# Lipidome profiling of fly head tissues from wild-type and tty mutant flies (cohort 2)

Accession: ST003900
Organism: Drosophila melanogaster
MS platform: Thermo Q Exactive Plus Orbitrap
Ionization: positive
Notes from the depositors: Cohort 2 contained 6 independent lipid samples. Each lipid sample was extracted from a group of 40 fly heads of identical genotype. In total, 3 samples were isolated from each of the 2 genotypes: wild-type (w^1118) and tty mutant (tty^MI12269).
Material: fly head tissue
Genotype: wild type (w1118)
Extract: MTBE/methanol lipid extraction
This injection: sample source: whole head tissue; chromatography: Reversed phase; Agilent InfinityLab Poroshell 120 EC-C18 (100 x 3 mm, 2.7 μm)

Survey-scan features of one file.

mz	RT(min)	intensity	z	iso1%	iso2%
698.368	14.18	9.6e6	-	-	-
636.546	14.18	2.9e6	-	-	-
567.498	14.18	2.1e6	1	39	11
697.365	14.20	2.9e7	-	-	-
753.558	14.20	7.0e6	1	24	-
586.531	14.20	6.1e6	-	-	-
1155.970	14.20	2.6e6	1	75	35
311.258	14.20	2.2e6	-	-	-
699.372	14.20	1.3e6	-	-	-
654.602	14.20	1.3e6	1	53	-
758.220	14.23	1.7e6	1	64	48
598.503	14.23	1.2e6	-	-	-
589.479	14.24	1.8e7	1	41	8
549.487	14.24	9.0e6	1	39	-
772.584	14.24	4.2e6	1	42	13
702.320	14.24	3.6e6	1	28	5
313.273	14.24	2.0e6	1	22	-
605.454	14.24	1.7e6	-	-	-
339.289	14.24	1.7e6	-	-	-
610.540	14.26	5.2e7	1	42	-
1181.986	14.26	2.3e6	1	76	-
638.571	14.27	1.4e6	-	-	-
624.519	14.29	1.4e6	1	47	-
615.495	14.30	1.9e7	1	42	8
756.589	14.30	1.1e7	1	52	13
612.546	14.30	4.1e6	-	-	-
575.503	14.30	3.5e6	1	40	9
631.469	14.30	1.5e6	-	-	-
598.540	14.32	4.2e6	1	39	10
778.571	14.33	1.5e6	1	50	-
636.555	14.36	2.3e7	1	44	8
605.584	14.36	2.7e6	1	40	-
643.517	14.36	1.2e6	-	-	-
733.593	14.37	8.5e6	1	24	5
754.572	14.37	3.0e6	1	47	-
603.495	14.37	1.7e6	1	38	-
641.511	14.39	1.1e7	1	45	-
832.239	14.42	1.3e6	1	72	49
594.581	14.45	2.6e6	1	42	9
774.600	14.45	1.7e6	-	-	-
591.495	14.45	1.6e6	-	-	-
758.604	14.48	1.9e7	1	54	15
780.587	14.48	3.7e6	-	-	-
586.540	14.48	3.4e6	1	41	-
624.555	14.48	1.5e6	-	-	-
640.587	14.49	1.9e6	1	44	12
612.556	14.51	5.9e7	1	43	10
725.396	14.51	5.5e7	1	35	-
617.510	14.51	2.1e7	1	43	9
730.351	14.51	9.8e6	1	34	5
577.518	14.51	6.4e6	1	44	-
313.273	14.51	2.1e6	1	23	-
781.590	14.51	1.7e6	-	-	-
595.529	14.51	1.5e6	1	43	10
633.485	14.51	1.3e6	-	-	-
339.289	14.52	2.1e6	1	27	-
727.403	14.54	2.8e6	1	8	6
626.535	14.55	3.6e6	1	38	10
682.633	14.55	1.5e6	1	53	-
727.390	14.56	1.3e6	-	-	-
640.577	14.58	1.4e6	-	-	-
638.571	14.61	1.8e7	1	43	-
643.526	14.61	7.2e6	1	44	11
626.571	14.61	2.0e6	-	-	-
652.550	14.62	1.5e6	1	47	9
548.503	14.70	5.5e6	1	40	7
760.620	14.70	1.5e6	-	-	-
628.550	14.73	1.6e6	-	-	-
753.427	14.80	5.9e7	-	-	-
758.382	14.80	1.2e7	1	39	-
640.587	14.80	2.6e6	-	-	-
754.654	14.80	1.6e6	-	-	-
754.430	14.83	2.3e7	1	15	1
654.566	14.83	7.1e6	1	42	-
659.521	14.83	1.8e6	-	-	-
755.433	14.85	3.0e6	-	-	-
780.670	14.89	1.6e6	1	55	-
685.537	14.89	1.3e6	1	37	13
680.581	14.91	4.8e6	1	44	-
656.582	14.95	5.5e7	-	-	-
661.537	14.95	9.6e6	1	44	10
668.581	14.95	3.2e6	1	43	-
684.613	14.95	1.7e6	1	55	13
657.585	14.98	2.4e7	1	24	4
726.660	14.98	5.9e6	1	50	13
706.597	14.98	1.9e6	1	52	-
740.675	15.01	4.0e6	1	52	-
710.629	15.01	1.4e6	-	-	-
782.686	15.03	1.6e6	-	-	-
694.597	15.04	3.3e6	1	51	-
689.558	15.04	1.4e6	-	-	-
682.597	15.07	7.1e7	1	47	11
781.458	15.07	4.2e7	1	41	6
687.552	15.07	9.5e6	1	47	-
670.597	15.07	7.9e6	1	45	-
752.675	15.07	6.5e6	1	52	-
786.413	15.07	5.6e6	1	38	2
767.694	15.07	2.6e6	1	27	-
808.701	15.07	2.6e6	1	58	-
766.691	15.09	4.9e6	-	-	-
720.612	15.09	1.7e6	1	50	-
713.567	15.12	4.9e6	1	53	12
834.717	15.12	2.2e6	1	52	-
708.612	15.13	3.8e7	1	49	11
778.691	15.13	3.0e6	1	49	-
701.568	15.13	1.4e6	1	40	-
698.618	15.13	1.3e6	1	17	-
792.706	15.15	2.2e6	1	53	-
712.644	15.16	3.2e6	1	58	-
696.612	15.18	1.4e7	1	45	-
684.613	15.19	2.4e8	1	47	12
755.694	15.19	1.5e7	-	-	-
689.567	15.19	1.4e7	1	46	11
734.628	15.19	9.6e6	1	53	11
744.591	15.19	1.6e6	1	55	21
439.378	15.22	2.7e6	1	31	-
754.690	15.22	2.8e7	-	-	-
768.706	15.22	2.5e7	1	54	14
687.622	15.22	4.6e6	-	-	-
756.697	15.22	4.3e6	-	-	-
738.660	15.22	1.6e6	-	-	-
722.628	15.25	7.7e6	1	51	-
782.712	15.26	2.5e6	-	-	-
836.732	15.26	2.2e6	-	-	-
710.628	15.28	2.2e8	1	49	-
780.706	15.28	2.1e7	1	53	-
809.489	15.28	1.3e7	1	41	3
715.583	15.28	9.7e6	1	55	15
713.636	15.28	4.4e6	1	12	-
760.644	15.28	1.8e6	1	56	-
837.735	15.28	1.3e6	-	-	-
794.722	15.32	1.8e7	1	56	-
699.632	15.32	9.7e6	1	24	-
862.748	15.32	1.3e6	-	-	-
736.643	15.35	1.2e8	1	52	13
698.628	15.35	1.8e7	-	-	-
806.722	15.35	9.4e6	1	56	-
820.737	15.35	8.2e6	-	-	-
741.599	15.35	5.9e6	1	53	14
748.643	15.35	3.1e6	1	51	-
762.659	15.38	3.9e7	1	52	13
724.643	15.38	2.7e7	1	47	11
767.614	15.38	2.3e6	1	41	13
821.741	15.39	4.7e6	-	-	-
832.737	15.39	2.5e6	1	64	-
729.599	15.39	1.3e6	-	-	-
847.756	15.39	1.2e6	-	-	-
741.678	15.41	1.3e6	1	37	-
717.599	15.41	1.2e7	1	44	12
846.753	15.41	2.1e6	-	-	-
750.659	15.44	1.4e7	1	51	13
467.409	15.44	6.1e6	1	31	6
789.678	15.44	4.0e6	-	-	-
712.644	15.45	3.4e8	1	47	13
782.722	15.45	4.2e7	1	54	-
796.737	15.45	3.6e7	1	55	-
766.691	15.45	2.0e6	-	-	-
767.694	15.45	1.6e6	-	-	-
799.747	15.45	1.4e6	-	-	-
788.675	15.47	7.1e6	-	-	-
784.728	15.47	6.2e6	1	20	-
798.744	15.47	6.1e6	-	-	-
738.659	15.51	3.2e8	1	51	-
808.737	15.51	3.1e7	1	58	-
823.756	15.51	1.7e7	-	-	-
743.614	15.51	9.1e6	1	50	14
741.668	15.51	7.5e6	1	17	-
493.424	15.51	2.1e6	-	-	-
764.675	15.57	2.2e8	1	53	-
822.753	15.57	2.9e7	-	-	-
726.660	15.57	2.0e7	1	53	13
776.675	15.57	6.9e6	1	54	-
767.683	15.57	5.5e6	-	-	-
837.520	15.57	3.9e6	1	52	-
770.633	15.57	3.6e6	-	-	-
814.690	15.57	1.6e6	-	-	-
791.694	15.60	5.7e7	-	-	-
834.753	15.60	1.7e7	1	63	-
848.769	15.60	1.6e7	1	57	-
753.678	15.60	1.6e7	-	-	-
812.654	15.60	1.3e7	1	58	20
769.630	15.60	6.8e6	-	-	-
861.772	15.60	4.3e6	-	-	-
875.788	15.60	3.9e6	-	-	-
793.698	15.60	3.1e6	1	16	-
795.627	15.60	1.8e6	1	63	21
754.681	15.63	4.1e6	-	-	-
802.690	15.63	2.7e6	1	53	-
790.690	15.64	1.1e8	-	-	-
752.675	15.64	3.2e7	-	-	-
860.769	15.64	7.1e6	-	-	-
874.784	15.64	6.2e6	-	-	-
795.646	15.64	3.9e6	1	61	18
816.706	15.66	2.7e7	1	62	17
778.690	15.66	2.3e7	1	58	13
745.631	15.66	5.9e6	-	-	-
812.759	15.66	4.1e6	-	-	-
740.675	15.69	2.0e8	1	48	13
810.753	15.69	2.4e7	1	62	-
824.769	15.69	2.2e7	-	-	-
826.775	15.69	4.2e6	1	20	-
746.634	15.69	2.8e6	1	30	-
843.725	15.69	2.3e6	-	-	-
495.440	15.70	3.2e6	-	-	-
766.691	15.73	3.1e8	1	53	14
836.768	15.73	3.1e7	-	-	-
825.772	15.73	1.3e7	-	-	-
804.706	15.73	8.8e6	1	59	-
771.646	15.73	7.7e6	1	54	16
842.722	15.73	3.8e6	-	-	-
865.552	15.73	1.6e6	-	-	-
850.784	15.76	2.8e7	1	61	-
837.772	15.76	1.8e7	-	-	-
521.456	15.76	2.2e6	1	43	-
792.706	15.85	2.6e8	1	56	-
862.784	15.85	2.2e7	1	60	-
876.800	15.85	2.1e7	1	61	-
754.691	15.85	7.9e6	-	-	-
797.661	15.85	6.3e6	-	-	-
830.721	15.85	2.8e6	-	-	-
755.695	15.87	3.8e6	1	28	-
831.725	15.88	1.6e6	-	-	-
818.722	15.91	1.7e8	1	58	-
844.737	15.91	5.2e7	1	58	18
806.722	15.91	3.3e7	-	-	-
780.706	15.91	3.1e7	1	54	15
888.800	15.91	1.2e7	1	63	-
902.815	15.91	1.1e7	1	66	-
823.677	15.91	5.1e6	1	54	-
798.665	15.91	3.4e6	-	-	-
914.816	15.91	2.8e6	1	67	-
928.831	15.91	2.4e6	1	66	-
849.692	15.92	1.7e6	1	50	-
807.725	15.93	1.8e7	1	26	6
773.662	15.94	1.5e6	-	-	-
768.706	15.97	5.2e7	1	54	15
832.737	15.97	1.1e7	1	57	-
838.784	15.97	8.3e6	1	57	17
852.800	15.97	6.8e6	1	68	20
870.753	15.97	5.4e6	1	65	-
799.677	15.98	7.1e6	1	57	16
880.716	15.98	1.7e6	1	72	-
794.722	15.99	3.1e8	1	55	16
864.800	15.99	3.7e7	1	63	21
879.819	15.99	2.1e7	1	31	7
878.815	16.02	3.5e7	-	-	-
798.733	16.02	1.3e6	-	-	-
549.487	16.05	2.1e6	-	-	-
820.738	16.06	2.9e8	1	58	-
890.815	16.09	2.8e7	1	65	-
905.834	16.09	1.7e7	-	-	-
783.726	16.11	1.6e6	1	28	-
847.756	16.14	9.1e7	-	-	-
904.831	16.14	2.8e7	-	-	-
782.723	16.14	2.7e6	-	-	-
824.749	16.14	1.7e6	-	-	-
859.756	16.14	1.6e6	-	-	-
846.753	16.17	1.5e8	-	-	-
809.741	16.17	1.6e7	-	-	-
916.831	16.17	1.1e7	1	60	-
930.847	16.17	9.7e6	1	66	-
825.692	16.17	6.1e6	1	65	-
858.752	16.17	2.5e6	-	-	-
810.744	16.19	4.5e6	-	-	-
942.847	16.19	2.0e6	-	-	-
808.738	16.20	2.7e7	-	-	-
873.772	16.20	2.2e7	-	-	-
851.708	16.20	3.9e6	1	58	20
956.862	16.20	1.7e6	1	69	-
837.762	16.22	1.3e6	-	-	-
872.768	16.23	3.5e7	-	-	-
834.753	16.23	3.4e7	1	58	-
860.768	16.23	8.6e6	1	61	-
875.778	16.23	1.7e6	-	-	-
943.850	16.23	1.5e6	-	-	-
797.742	16.25	7.4e6	1	35	5
898.784	16.25	2.0e6	1	66	-
867.819	16.25	1.4e6	1	35	-
827.708	16.26	6.8e6	1	52	18
829.797	16.26	6.2e6	1	52	-
822.753	16.28	2.5e8	1	57	-
893.834	16.29	1.9e7	-	-	-
825.763	16.29	9.2e6	1	14	-
824.760	16.31	4.3e7	-	-	-
892.831	16.31	3.1e7	-	-	-
906.847	16.31	2.8e7	1	65	20
894.838	16.31	6.2e6	1	26	6
848.769	16.37	2.5e8	1	60	-
918.847	16.37	2.4e7	1	64	-
932.862	16.37	2.1e7	1	67	-
810.754	16.41	1.3e6	-	-	-
852.780	16.43	1.5e6	-	-	-
874.784	16.46	7.9e7	1	62	-
836.769	16.46	2.5e7	-	-	-
853.724	16.46	6.8e6	1	62	17
944.862	16.46	6.4e6	1	65	-
958.878	16.46	4.8e6	1	68	-
886.784	16.46	1.9e6	-	-	-
837.773	16.49	1.4e7	1	30	-
900.800	16.50	9.2e6	1	64	-
879.739	16.50	3.0e6	1	64	-
862.784	16.52	2.4e7	1	60	-
367.335	16.56	2.7e6	1	29	-
889.803	16.57	2.3e6	-	-	-
650.586	16.57	1.4e6	1	57	11
380.339	16.58	1.7e6	-	-	-
850.785	16.61	1.4e8	-	-	-
920.862	16.61	1.6e7	-	-	-
934.878	16.61	1.3e7	-	-	-
855.740	16.61	5.7e6	1	59	21
851.788	16.63	8.3e7	1	31	7
921.866	16.63	1.0e7	1	34	9
935.882	16.63	8.4e6	-	-	-
876.800	16.67	1.6e8	1	62	-
947.881	16.67	8.9e6	1	37	-
879.809	16.67	6.5e6	1	16	-
462.342	16.67	3.1e6	-	-	-
936.885	16.67	3.1e6	-	-	-
577.518	16.67	1.3e6	-	-	-
878.807	16.69	3.2e7	-	-	-
946.878	16.69	1.4e7	-	-	-
960.894	16.69	1.1e7	1	68	24
881.755	16.69	6.1e6	-	-	-
888.800	16.69	3.7e6	-	-	-
882.758	16.72	3.9e6	-	-	-
903.819	16.75	8.8e6	-	-	-
864.801	16.77	1.3e7	1	64	19
902.815	16.77	1.3e7	-	-	-
890.815	16.85	8.6e6	1	63	-
835.793	16.88	1.6e6	1	28	-
666.618	16.90	5.0e6	-	-	-
367.335	16.91	2.5e7	1	30	-
649.591	16.91	2.7e6	1	48	-
834.790	16.91	2.5e6	-	-	-
860.806	16.91	2.0e6	-	-	-
916.831	16.91	1.4e6	1	66	-
671.573	16.94	2.3e6	-	-	-
878.815	16.97	2.5e7	1	61	19
667.621	16.97	2.4e6	-	-	-
883.771	16.97	2.2e6	1	61	20
948.894	16.97	2.1e6	1	65	26
680.623	16.98	2.2e6	1	15	-
662.594	16.98	1.4e6	1	19	-
678.617	17.01	1.8e7	1	53	-
380.339	17.01	1.7e7	1	14	1
962.910	17.01	1.3e6	1	75	-
379.335	17.03	5.5e7	-	-	-
904.831	17.03	1.1e7	1	61	22
683.573	17.03	3.7e6	1	49	-
661.591	17.03	3.0e6	-	-	-
930.847	17.09	1.7e6	1	71	-
381.351	17.15	2.5e7	1	31	5
663.607	17.15	3.4e6	1	52	14
892.832	17.15	3.0e6	1	64	21
685.588	17.18	3.3e6	1	56	-
836.805	17.18	1.5e6	1	62	-
918.847	17.21	2.8e6	1	63	-
397.382	17.21	1.4e6	-	-	-
862.821	17.24	3.1e6	1	62	19
680.633	17.27	9.2e6	1	48	-
675.677	17.33	2.5e7	1	49	11
906.847	17.33	5.9e6	1	66	22
888.837	17.33	1.8e6	-	-	-
674.671	17.33	1.6e6	-	-	-
369.351	17.34	7.4e7	1	30	4
448.326	17.34	4.7e6	-	-	-
395.367	17.37	1.9e6	1	34	4
933.866	17.40	2.2e6	1	34	-
932.863	17.43	3.5e6	-	-	-
958.878	17.43	1.3e6	1	68	24
383.367	17.55	7.1e6	1	31	5
682.649	17.55	2.1e6	1	56	13
687.604	17.56	1.7e6	1	55	13
890.853	17.64	1.6e6	1	66	21
397.383	17.69	1.1e7	1	32	5
696.665	17.70	3.8e6	1	52	-
701.620	17.70	2.1e6	1	53	14
960.895	17.80	1.6e6	-	-	-
345.124	19.25	1.6e6	-	-	-
383.204	22.10	1.5e6	1	21	-
329.007	22.25	2.3e6	1	10	16
426.987	22.27	1.9e6	1	13	3
486.996	22.33	1.4e6	1	19	13
404.992	22.40	2.6e6	-	-	-
562.981	22.44	1.3e6	-	-	-
322.989	22.50	4.2e6	-	-	-
480.979	22.50	2.1e6	-	-	-
361.101	22.50	2.0e6	-	-	-
301.044	22.54	4.6e6	1	7	3
319.054	22.54	1.6e6	1	8	-
335.032	22.56	1.7e6	-	-	-
377.079	22.56	1.4e6	-	-	-
398.975	22.56	1.8e6	-	-	-
475.011	22.56	1.5e6	-	-	-
654.945	22.56	1.4e6	-	-	-
317.021	22.58	7.8e6	1	10	5
496.956	22.60	4.4e6	1	13	3
572.942	22.60	1.8e6	-	-	-
316.985	22.65	2.2e6	1	9	-
414.953	22.69	4.6e6	-	-	-
